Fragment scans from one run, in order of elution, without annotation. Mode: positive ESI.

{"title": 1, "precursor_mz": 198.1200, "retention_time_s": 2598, "mz_array": [169.9300,180.1495,154.1337,195.9456,111.0917,193.9300,170.9141,180.9348,177.9350,195.9306], "intensity_array": [1000,617,413,379,241,236,121,110,71,68]}

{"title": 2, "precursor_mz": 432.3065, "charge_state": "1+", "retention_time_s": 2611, "mz_array": [320.9192,322.9161,210.9505,388.0920,335.0036,208.9536,318.9231,354.8946,423.3565,337.2068], "intensity_array": [1000,742,224,217,112,86,72,67,54,54]}

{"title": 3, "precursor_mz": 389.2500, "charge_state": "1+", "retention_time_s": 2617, "mz_array": [371.2443,357.2286,339.2181,369.2382,337.2118,356.2265], "intensity_array": [1000,234,135,67,24,22]}

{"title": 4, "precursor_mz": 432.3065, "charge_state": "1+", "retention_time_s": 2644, "mz_array": [387.0905,320.9194,322.9158,414.0793,386.0881,210.9505,318.9202,321.9222,335.0019,169.0417], "intensity_array": [1000,443,335,164,129,90,68,60,51,42]}

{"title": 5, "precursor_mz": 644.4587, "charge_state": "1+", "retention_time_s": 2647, "mz_array": [435.3328,436.3358,561.4117,562.4147,336.2278,309.2534,417.3213,452.3593,310.2570,535.4216], "intensity_array": [1000,552,524,431,348,276,192,151,136,131]}

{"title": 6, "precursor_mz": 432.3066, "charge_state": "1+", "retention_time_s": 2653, "mz_array": [320.9192,322.9162,388.0920,318.9223,208.9527,209.1647,210.9506,389.0414,323.9203,409.2254], "intensity_array": [1000,643,206,144,143,127,119,94,69,68]}

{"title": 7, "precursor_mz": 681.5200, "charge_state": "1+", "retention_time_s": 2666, "mz_array": [681.5180,662.5053,436.3367,435.3335,663.5085,336.2285,337.2318,209.1651,453.3641,437.3399], "intensity_array": [1000,316,309,176,131,63,59,52,50,48]}

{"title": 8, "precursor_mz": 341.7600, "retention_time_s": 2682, "mz_array": [277.7310,277.2295,332.2573,331.7558,210.1490,211.1523,276.7278,227.1755,228.1788,278.2325], "intensity_array": [1000,938,593,371,341,247,230,177,154,95]}

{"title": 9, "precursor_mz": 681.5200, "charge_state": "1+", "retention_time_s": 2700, "mz_array": [681.5182,662.5055,436.3369,663.5088,435.3337,336.2286,337.2320,209.1652,453.3644,454.3470], "intensity_array": [1000,402,309,178,168,70,57,52,49,49]}

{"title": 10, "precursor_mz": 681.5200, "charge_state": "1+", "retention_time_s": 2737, "mz_array": [681.5189,662.5059,663.5092,436.3375,435.3341,453.3644,336.2289,337.2323,644.4955,563.4010], "intensity_array": [1000,717,239,189,98,58,54,46,46,41]}

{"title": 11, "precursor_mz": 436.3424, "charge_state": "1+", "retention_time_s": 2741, "mz_array": [336.2281,337.2314,226.1914,417.3224,418.3253,209.1649,436.3364,210.1489,227.1948,210.1682], "intensity_array": [1000,557,506,340,241,222,214,211,153,73]}

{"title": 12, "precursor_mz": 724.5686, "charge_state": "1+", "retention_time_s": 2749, "mz_array": [707.5104,697.5215,681.4964,481.3389,371.3026,471.3544,689.4557,466.3132,410.4997,287.2610], "intensity_array": [1000,151,120,117,116,108,81,62,61,59]}

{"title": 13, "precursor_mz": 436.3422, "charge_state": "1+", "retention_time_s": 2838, "mz_array": [336.2281,226.1914,337.2315,417.3224,209.1649,418.3254,210.1489,227.1948,210.1682,335.2442], "intensity_array": [1000,511,468,305,210,200,174,129,56,48]}

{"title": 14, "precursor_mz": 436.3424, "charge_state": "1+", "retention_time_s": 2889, "mz_array": [336.2281,337.2315,226.1914,418.3254,417.3224,210.1489,209.1649,227.1948,436.3360,210.1683], "intensity_array": [1000,835,586,343,289,233,232,231,127,90]}

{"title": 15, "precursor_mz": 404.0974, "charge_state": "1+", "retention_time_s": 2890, "mz_array": [173.0961,209.1172,359.0591,386.2329,395.2783,135.0803,386.0847,385.0816,371.2455,120.0235], "intensity_array": [1000,797,522,425,332,284,260,113,107,98]}

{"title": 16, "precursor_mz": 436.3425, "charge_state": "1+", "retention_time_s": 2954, "mz_array": [337.2317,336.2282,226.1914,418.3254,227.1948,209.1650,210.1489,417.3225,210.1684,211.1523], "intensity_array": [1000,919,547,467,289,266,251,248,114,99]}

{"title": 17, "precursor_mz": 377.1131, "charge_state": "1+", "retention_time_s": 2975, "mz_array": [349.0818,377.1132,331.0713,321.0506], "intensity_array": [1000,529,173,108]}

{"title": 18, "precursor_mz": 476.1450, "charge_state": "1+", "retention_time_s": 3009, "mz_array": [431.0870,458.0878,458.1098,459.0816,368.0758,450.0616,441.0737,457.1005,326.7840,185.1419], "intensity_array": [1000,385,368,245,214,195,189,164,161,131]}

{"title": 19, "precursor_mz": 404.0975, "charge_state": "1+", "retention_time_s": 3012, "mz_array": [394.7858,359.0591,395.2880,135.0804,372.2477,371.2441,386.0843,330.2064,386.0707,267.1378], "intensity_array": [1000,665,386,305,244,235,229,201,191,158]}

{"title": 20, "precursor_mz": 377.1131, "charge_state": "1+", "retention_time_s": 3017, "mz_array": [349.0817,377.1130,331.0712,321.0505,303.0395], "intensity_array": [1000,690,203,125,27]}

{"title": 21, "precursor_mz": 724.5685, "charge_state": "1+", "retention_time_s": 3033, "mz_array": [524.1168,506.1062,523.1134,505.1031,706.2020,616.1722,682.4410,697.3898,395.8219,412.8785], "intensity_array": [1000,459,418,196,79,53,40,32,31,29]}

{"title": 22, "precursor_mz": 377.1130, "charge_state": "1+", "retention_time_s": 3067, "mz_array": [349.0817,377.1129,331.0712,321.0506,303.0396], "intensity_array": [1000,958,202,150,31]}

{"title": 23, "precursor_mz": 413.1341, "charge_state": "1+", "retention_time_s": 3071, "mz_array": [369.0801,396.0695,396.1281,368.0764,404.7821,404.2858,386.0719,369.1649,117.9948,249.1114], "intensity_array": [1000,429,149,132,102,40,38,37,36,32]}

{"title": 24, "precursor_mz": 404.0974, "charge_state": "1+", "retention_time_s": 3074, "mz_array": [371.2445,372.2470,370.2423,340.2205,359.0595,339.2192,369.2405,117.9946,338.2171,386.0844], "intensity_array": [1000,840,218,144,135,134,66,61,56,52]}

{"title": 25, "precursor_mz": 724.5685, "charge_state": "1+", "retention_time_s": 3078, "mz_array": [524.1168,523.1137,506.1052,616.1701,706.2008,650.9037,619.0630,316.6677,340.3691,378.1232], "intensity_array": [1000,492,217,141,68,56,38,38,35,34]}

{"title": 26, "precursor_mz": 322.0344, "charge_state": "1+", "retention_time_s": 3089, "mz_array": [304.0240,322.0346,303.0402], "intensity_array": [1000,262,113]}

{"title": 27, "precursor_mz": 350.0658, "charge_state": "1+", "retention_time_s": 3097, "mz_array": [322.0345,323.0378,350.0659,304.0239,305.0274,340.0450], "intensity_array": [1000,392,112,91,35,28]}

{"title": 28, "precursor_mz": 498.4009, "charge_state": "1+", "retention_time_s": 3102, "mz_array": [480.1267,405.0793,453.3427,298.0428,404.0745,409.0247,470.0407,494.0725,481.1295,240.2725], "intensity_array": [1000,119,112,61,58,50,48,37,36,34]}

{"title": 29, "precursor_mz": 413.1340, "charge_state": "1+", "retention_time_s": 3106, "mz_array": [369.0800,396.0696,396.1274,368.0771,404.7826,272.1691,395.0660,271.1646,397.0734,130.8761], "intensity_array": [1000,469,205,184,69,59,55,51,38,36]}

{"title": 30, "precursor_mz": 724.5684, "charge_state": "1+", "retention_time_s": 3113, "mz_array": [524.1169,523.1127,506.1054,616.1696,505.1027,341.9986,563.6442,661.2795,410.7886,338.0299], "intensity_array": [1000,431,283,83,81,51,44,43,42,40]}

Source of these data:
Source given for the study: environmental samples
Acquired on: LTQ Orbitrap Velos Pro
Microcosm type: biotic
Material: stream water
Time: day 28
Health: hydraulic fracturing impacted
Setting: Alex Branch stream
Treatment: DBNPA biocide
Dataset: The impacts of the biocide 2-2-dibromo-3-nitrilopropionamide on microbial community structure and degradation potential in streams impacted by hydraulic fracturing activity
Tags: DBNPA, small molecule, bromine, stream water, fracking, metabolite
Accession: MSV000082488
